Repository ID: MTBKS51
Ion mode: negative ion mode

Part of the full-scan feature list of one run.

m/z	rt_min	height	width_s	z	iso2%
869.933	1.67	5.7e1	5	1	-
834.964	1.67	4.8e1	12	-	-
517.938	1.67	4.6e1	7	-	-
359.017	1.68	2.2e3	21	-	-
360.012	1.68	2.1e3	22	-	-
358.596	1.68	1.1e3	10	-	-
358.469	1.68	1.0e3	10	-	-
1129.006	1.68	4.9e2	11	-	-
259.011	1.68	3.4e2	12	1	-
361.042	1.68	2.4e2	19	-	-
358.315	1.68	2.2e2	7	-	-
161.984	1.68	2.1e2	6	-	-
637.103	1.68	1.5e2	10	1	24
241.004	1.68	1.0e2	9	-	-
1114.043	1.68	9.4e1	10	-	-
849.923	1.68	8.0e1	6	1	48
195.975	1.68	5.8e1	13	-	-
1076.085	1.68	5.8e1	9	-	-
179.997	1.68	5.5e1	13	-	-
278.071	1.68	5.4e1	10	-	-
520.075	1.68	4.9e1	11	-	-
161.986	1.70	2.2e2	14	1	-
274.990	1.70	1.9e2	15	-	-
1100.051	1.70	8.4e1	8	1	50
767.973	1.70	8.3e1	12	-	-
743.020	1.70	7.8e1	13	-	-
227.022	1.70	7.8e1	8	-	-
759.012	1.70	7.3e1	9	-	-
691.013	1.71	7.9e1	8	1	-
248.847	1.73	1.2e2	17	-	-
527.958	1.73	6.6e1	5	-	-
526.947	1.73	1.1e2	6	-	-
428.951	1.75	5.5e1	4	-	-
352.010	1.86	5.0e1	3	-	-
763.211	1.87	2.0e2	4	1	27
971.173	1.88	8.0e1	2	-	-
972.163	1.88	4.9e1	4	-	-
611.133	1.89	3.9e3	4	1	15
664.052	1.89	3.9e2	4	-	-
665.060	1.89	3.7e2	4	-	-
709.110	1.89	1.9e2	3	-	-
970.186	1.89	1.5e2	6	-	-
666.055	1.89	1.4e2	4	-	-
667.056	1.89	1.2e2	4	-	-
306.075	1.89	9.5e1	4	-	-
635.104	1.89	8.1e1	4	-	-
1223.302	1.89	6.7e1	3	-	-
762.019	1.89	6.4e1	4	-	-
631.175	1.89	4.9e1	6	-	-
649.102	1.89	1.4e2	3	1	-
667.067	1.89	1.1e2	6	-	-
360.018	1.90	9.1e1	5	-	-
1339.410	1.90	8.8e1	4	-	-
326.110	1.92	4.7e1	3	-	-
359.026	1.93	8.9e1	5	-	-
1059.329	1.93	6.2e1	3	1	-
911.257	1.95	4.5e1	3	-	-
645.186	1.97	2.7e2	4	-	-
763.209	1.98	2.5e2	3	1	-
647.201	2.01	2.2e2	3	1	-
450.057	2.01	7.7e1	4	-	-
359.029	2.04	4.4e1	4	-	-
685.180	2.06	1.1e2	4	1	-
645.187	2.10	2.3e2	3	-	-
646.180	2.10	7.9e1	4	-	-
1323.418	2.12	7.0e1	4	1	-
340.124	2.18	9.4e1	3	-	-
500.137	2.24	2.4e2	3	1	-
643.109	2.28	1.8e2	4	1	-
374.040	2.29	4.6e2	3	-	-
470.957	2.29	1.1e2	3	-	-
325.107	2.29	5.1e1	3	-	-
373.043	2.30	5.2e2	4	-	-
536.109	2.32	2.9e2	3	1	-
137.009	2.36	5.3e1	58	-	-
481.055	2.40	2.5e2	2	1	-
464.070	2.40	2.4e2	3	1	-
611.137	2.40	4.3e1	15	-	-
224.055	2.41	1.4e2	3	-	-
342.095	2.44	1.3e2	3	-	-
357.088	2.44	7.9e1	3	-	-
736.094	2.44	4.3e1	2	-	-
343.092	2.45	6.3e1	3	-	-
303.072	2.46	7.7e1	4	-	-
358.029	2.46	6.8e1	8	-	-
431.996	2.53	4.5e1	3	-	-
374.057	2.55	6.8e1	2	-	-
164.071	2.56	7.4e1	3	1	-
338.089	2.57	1.2e2	3	-	-
408.025	2.58	8.1e2	3	-	-
407.032	2.58	7.5e2	3	-	-
463.049	2.58	1.3e2	3	-	-
479.042	2.58	1.2e2	4	-	-
422.024	2.59	4.1e2	4	1	17
504.945	2.60	1.2e2	3	-	-
341.092	2.65	1.3e2	3	-	-
382.099	2.66	6.1e1	4	-	-
315.070	2.66	4.6e2	3	1	-
374.056	2.68	3.6e2	3	-	-
322.093	2.68	7.7e1	3	-	-
218.102	2.71	7.4e1	3	-	-
338.088	2.75	5.6e1	3	-	-
138.055	2.77	5.9e1	4	-	-
404.008	2.83	1.4e2	2	-	-
572.086	2.84	6.4e1	3	-	-
478.081	2.87	1.8e3	3	1	18
577.003	2.87	7.2e1	4	-	-
359.100	2.87	4.9e1	3	-	-
315.074	2.88	6.9e1	3	-	-
593.165	2.91	6.2e1	4	-	-
727.188	2.97	3.2e2	3	1	-
472.143	2.99	5.3e1	3	-	-
408.046	3.09	6.2e1	2	-	-
420.046	3.13	1.5e2	3	-	-
508.094	3.14	2.8e2	4	-	-
510.097	3.14	5.8e1	3	-	-
700.189	3.15	8.6e1	3	1	-
377.055	3.15	5.1e1	3	-	-
422.050	3.16	1.2e2	3	-	-
624.040	3.20	2.1e2	2	-	-
429.984	3.20	1.4e2	3	-	-
286.065	3.21	2.6e2	3	1	-
153.018	3.21	1.2e2	3	1	-
384.983	3.21	1.0e2	3	-	-
152.011	3.21	8.6e1	4	-	-
371.096	3.22	1.1e2	4	1	-
203.082	3.22	9.2e1	3	-	-
564.021	3.22	4.2e1	2	-	-
388.072	3.28	8.7e1	3	-	-
551.175	3.31	2.0e2	3	1	12
343.067	3.31	6.5e1	2	-	-
591.019	3.38	3.8e2	3	1	19
985.210	3.38	2.8e2	2	-	-
1038.125	3.38	2.4e2	2	1	-
430.102	3.38	4.8e1	3	-	-
493.089	3.39	3.2e3	2	-	-
494.097	3.39	3.0e3	3	1	7
428.104	3.39	3.9e2	3	-	-
993.074	3.39	2.7e2	3	1	-
860.196	3.39	9.6e1	2	-	-
492.623	3.39	7.3e1	3	-	-
996.068	3.39	6.4e1	3	-	-
545.020	3.39	5.0e1	3	-	-
940.161	3.40	4.7e2	2	-	-
942.163	3.40	1.9e2	3	-	-
572.055	3.40	1.7e2	4	-	-
1442.145	3.40	1.0e2	2	-	-
964.131	3.40	8.1e1	3	-	-
480.055	3.40	5.6e1	4	-	-
1091.053	3.40	4.4e1	3	-	-
448.047	3.41	2.4e3	2	-	-
450.051	3.41	3.4e2	3	-	-
815.154	3.41	3.1e2	2	1	-
388.072	3.41	2.8e2	3	-	-
948.024	3.41	2.7e2	3	1	-
479.045	3.41	2.3e2	4	-	-
895.112	3.41	2.1e2	3	-	-
447.552	3.41	1.2e2	2	-	-
917.097	3.41	1.0e2	3	1	-
919.081	3.41	7.1e1	2	-	-
897.110	3.41	6.2e1	2	-	-
290.984	3.41	5.9e1	3	-	-
389.081	3.41	4.4e1	3	-	-
545.972	3.42	2.0e2	4	-	-
546.987	3.42	5.0e1	5	-	-
116.928	3.42	4.5e1	73	-	-
451.050	3.42	2.6e2	5	-	-
517.983	3.42	5.0e1	3	-	-
137.021	3.43	2.2e2	3	-	-
452.047	3.43	6.7e1	5	-	-
223.058	3.44	5.2e2	3	-	-
385.111	3.44	2.3e2	4	-	-
537.199	3.44	1.1e2	2	-	-
531.038	3.45	4.3e1	4	-	-
388.072	3.52	2.9e2	3	-	-
446.117	3.54	1.6e2	3	-	-
247.062	3.54	1.2e2	3	-	-
277.119	3.55	1.1e2	3	-	-
455.096	3.55	7.0e1	4	-	-
755.201	3.56	1.9e2	3	1	13
116.930	3.59	4.3e1	8	-	-
609.149	3.60	6.1e1	2	-	-
315.033	3.64	5.0e1	2	-	-
521.198	3.68	1.1e2	3	-	-
385.111	3.69	7.7e1	4	-	-
247.061	3.70	2.0e2	3	-	-
508.098	3.70	1.6e2	3	-	-
455.100	3.70	4.4e1	7	-	-
530.036	3.70	4.3e1	3	-	-
223.063	3.73	8.1e1	6	-	-
838.133	3.74	2.3e2	4	1	29
385.117	3.74	8.2e1	4	1	-
739.201	3.75	4.2e3	3	1	9
837.173	3.75	9.7e1	3	-	-
792.118	3.75	9.1e1	3	1	-
775.192	3.75	4.8e1	3	-	-
857.146	3.75	7.0e1	3	-	-
1134.309	3.75	5.2e1	3	1	-
443.998	3.76	5.3e1	3	-	-
514.159	3.80	4.7e1	4	-	-
583.200	3.81	1.1e2	3	1	-
375.143	3.81	5.3e1	2	-	-
365.149	3.81	5.7e1	4	-	-
396.178	3.82	4.4e1	2	-	-
530.036	3.83	4.4e2	5	-	-
473.085	3.83	7.7e1	5	-	-
1181.314	3.83	6.3e1	3	-	-
484.039	3.83	5.1e1	5	-	-
526.044	3.83	5.0e1	4	-	-
386.110	3.84	1.9e3	3	-	-
824.142	3.84	9.5e2	4	1	16
771.230	3.84	7.6e2	2	1	-
247.059	3.84	7.1e2	4	-	-
1210.268	3.84	7.1e2	3	1	37
387.122	3.84	4.3e2	4	1	10
871.156	3.84	4.3e2	3	-	-
206.055	3.84	3.1e2	4	-	-
265.072	3.84	2.7e2	3	-	-
531.036	3.84	2.6e2	3	-	-
873.158	3.84	2.3e2	4	-	-
1596.389	3.84	2.2e2	2	1	-
224.065	3.84	2.0e2	4	-	-
295.081	3.84	1.4e2	4	-	-
795.196	3.84	1.1e2	3	1	-
501.086	3.84	1.1e2	5	-	-
870.163	3.84	9.5e1	3	-	-
179.067	3.84	9.1e1	3	-	-
427.105	3.84	8.8e1	4	-	-
367.102	3.84	7.5e1	3	-	-
1208.277	3.84	7.0e1	3	-	-
417.107	3.84	4.4e1	3	-	-
205.042	3.85	1.5e3	2	-	-
190.024	3.85	4.3e2	4	-	-
531.041	3.85	2.8e2	6	1	26
551.175	3.85	2.7e2	6	-	-
325.093	3.85	2.4e2	4	-	-
164.046	3.85	2.3e2	4	1	-
769.215	3.85	2.2e2	3	1	-
248.066	3.85	1.2e2	5	-	-
607.165	3.85	1.1e2	4	1	-
221.085	3.85	1.0e2	3	-	-
116.927	3.85	9.7e1	6	-	-
860.129	3.85	5.4e1	4	-	-
535.036	3.86	4.6e1	4	-	-
581.184	3.87	8.8e1	3	-	-
431.193	3.88	1.7e2	3	-	-
468.150	3.88	1.1e2	3	1	-
233.067	3.89	9.6e1	3	-	-
137.010	3.92	4.5e1	5	-	-
479.058	3.92	1.7e3	4	1	22
509.054	3.92	3.3e2	4	1	25
1008.042	3.92	2.1e2	2	-	-
861.168	3.92	2.1e2	3	-	-
955.135	3.92	2.1e2	2	-	-
879.174	3.92	7.1e1	3	-	-
557.018	3.92	7.0e1	2	-	-
979.107	3.92	6.9e1	4	-	-
475.048	3.92	6.0e1	3	-	-
575.978	3.93	2.9e2	4	-	-
873.158	3.93	2.3e2	3	1	-
493.058	3.93	2.1e2	3	-	-
875.170	3.93	1.8e2	3	-	-
977.124	3.93	9.4e1	2	-	-
525.044	3.93	9.4e1	3	-	-
508.123	3.94	5.9e1	4	-	-
506.117	3.95	3.1e2	3	-	-
483.056	3.95	5.5e1	6	-	-
389.124	3.96	2.4e2	3	-	-
551.182	3.96	1.5e2	4	-	-
551.174	3.97	1.4e2	3	-	-
190.028	3.97	1.2e2	3	-	-
577.159	3.97	9.7e1	4	-	-
785.202	3.97	4.7e1	4	-	-
386.115	3.98	5.8e2	3	1	-
205.048	3.98	5.7e2	3	-	-
223.059	3.98	5.5e2	4	1	-
609.144	3.98	3.3e2	3	-	-
484.032	3.98	2.9e2	3	-	-
247.060	3.98	2.2e2	4	1	-
206.055	3.98	1.0e2	3	-	-
164.047	3.98	8.4e1	3	-	-
265.073	3.98	8.1e1	3	-	-
455.080	3.98	5.6e1	3	-	-
439.037	3.98	5.6e1	4	1	62
681.238	3.99	3.4e2	3	1	13
734.146	3.99	7.7e1	3	-	-
325.091	3.99	6.5e1	4	-	-
1067.358	3.99	5.9e1	2	-	-
519.183	4.00	3.0e2	3	1	-
357.133	4.01	9.4e1	3	-	-
137.008	4.01	5.0e1	12	-	-
431.190	4.03	3.4e2	3	-	-
484.096	4.03	1.2e2	3	-	-
389.123	4.03	1.5e2	4	1	-
650.092	4.03	5.6e1	4	-	-
195.065	4.03	5.2e1	3	-	-
223.129	4.03	4.8e1	4	-	-
193.050	4.04	9.1e1	5	-	-
369.082	4.05	5.3e2	4	-	-
505.169	4.05	2.1e2	3	-	-
519.183	4.08	6.0e1	3	-	-
755.198	4.10	1.0e2	5	-	-
755.207	4.11	9.2e1	5	-	-
533.161	4.12	6.3e1	2	-	-
593.149	4.14	1.1e2	3	-	-
1341.336	4.15	3.9e2	4	1	29
825.243	4.15	2.5e2	3	1	16
567.135	4.15	6.1e1	3	2	-
648.160	4.16	4.3e2	4	2	-
369.081	4.17	2.7e2	3	1	-
460.130	4.17	2.5e2	3	1	-
352.102	4.17	1.3e2	2	-	-
1359.350	4.17	7.7e1	4	-	-
657.170	4.17	6.6e1	5	2	-
137.009	4.19	4.8e1	26	-	-
513.206	4.20	5.1e1	2	-	-
551.177	4.22	6.1e1	10	-	-
389.121	4.25	6.9e1	4	-	-
518.166	4.25	4.8e1	4	-	-
593.142	4.26	3.8e3	3	-	-
594.152	4.26	1.2e3	4	1	6
692.071	4.26	1.7e2	3	1	-
646.063	4.26	9.6e1	4	-	-
647.070	4.26	8.3e1	4	-	-
322.092	4.27	2.3e2	2	-	-
915.277	4.28	2.3e2	2	1	-
968.193	4.28	1.1e2	4	1	-
277.124	4.28	6.7e1	4	-	-
402.089	4.28	5.2e1	4	-	-
420.036	4.29	2.7e2	5	1	-
696.153	4.29	2.4e2	3	-	-
235.118	4.29	2.2e2	4	1	-
697.151	4.29	1.7e2	3	1	-
101.024	4.29	7.6e1	3	-	-
161.045	4.29	6.7e1	3	-	-
610.159	4.29	6.6e1	4	-	-
825.247	4.29	4.5e1	4	-	-
335.045	4.30	7.8e1	4	-	-
1359.351	4.31	7.0e1	4	1	-
581.184	4.31	5.3e1	4	-	-
535.192	4.33	1.6e2	4	-	-
753.222	4.37	5.9e2	4	1	12
591.168	4.37	9.8e1	3	-	-
852.137	4.37	6.3e1	3	-	-
530.110	4.39	1.1e2	4	1	-
431.192	4.39	9.6e1	3	-	-
385.183	4.40	2.2e2	5	-	-
475.169	4.40	7.6e1	3	1	-
480.099	4.40	6.0e1	3	-	-
485.109	4.40	4.8e1	3	-	-
419.135	4.43	6.0e1	4	-	-
739.207	4.44	6.5e1	8	-	-
329.135	4.45	4.8e1	3	-	-
797.317	4.46	1.0e2	3	-	-
813.315	4.47	8.9e1	4	1	-
798.330	4.47	4.5e1	4	-	-
481.062	4.51	9.3e2	3	-	-
482.062	4.51	6.7e2	3	1	5
477.054	4.52	2.6e3	3	1	18
446.043	4.52	6.6e2	3	-	-
578.984	4.52	1.4e2	3	-	-
385.147	4.52	4.9e1	3	-	-
447.050	4.52	4.3e2	4	-	-
448.067	4.52	3.4e2	3	-	-
575.979	4.52	1.3e2	4	1	-
509.054	4.52	1.1e2	3	-	-
464.071	4.53	1.4e2	4	-	-
530.108	4.57	2.8e2	3	1	-
485.110	4.57	7.8e1	4	-	-
431.191	4.57	5.6e2	4	1	7
753.220	4.58	1.7e2	6	1	-
675.106	4.60	5.6e1	6	-	-
577.144	4.61	4.6e3	4	-	-
578.156	4.61	1.6e3	3	1	5
676.069	4.61	3.1e2	4	-	-
677.077	4.61	2.4e2	3	-	-
1156.332	4.61	5.4e1	3	1	-
645.137	4.61	4.2e1	6	-	-
679.077	4.62	5.3e1	5	-	-
565.188	4.67	1.6e2	4	1	-
521.201	4.69	2.8e2	4	1	-
329.139	4.69	2.2e2	3	1	-
359.150	4.69	1.1e2	4	-	-
620.121	4.70	9.9e1	4	-	-
116.930	4.71	7.2e1	10	-	-
454.017	4.74	4.5e1	3	1	-
717.275	4.78	8.9e1	8	-	-
855.319	4.78	6.0e1	3	1	-
533.162	4.79	7.7e1	4	-	-
753.223	4.81	1.2e2	6	-	-
389.129	4.81	9.5e1	3	-	-
483.993	4.88	2.9e2	6	1	-
510.192	4.88	1.4e2	3	1	-
456.004	4.88	1.4e2	7	-	-
309.102	4.89	7.6e1	4	-	-
801.099	4.89	7.2e1	5	-	-
732.056	4.90	2.6e3	4	1	17
339.070	4.90	1.4e3	3	1	-
703.107	4.90	5.2e2	5	1	10
735.070	4.90	3.6e2	5	-	-
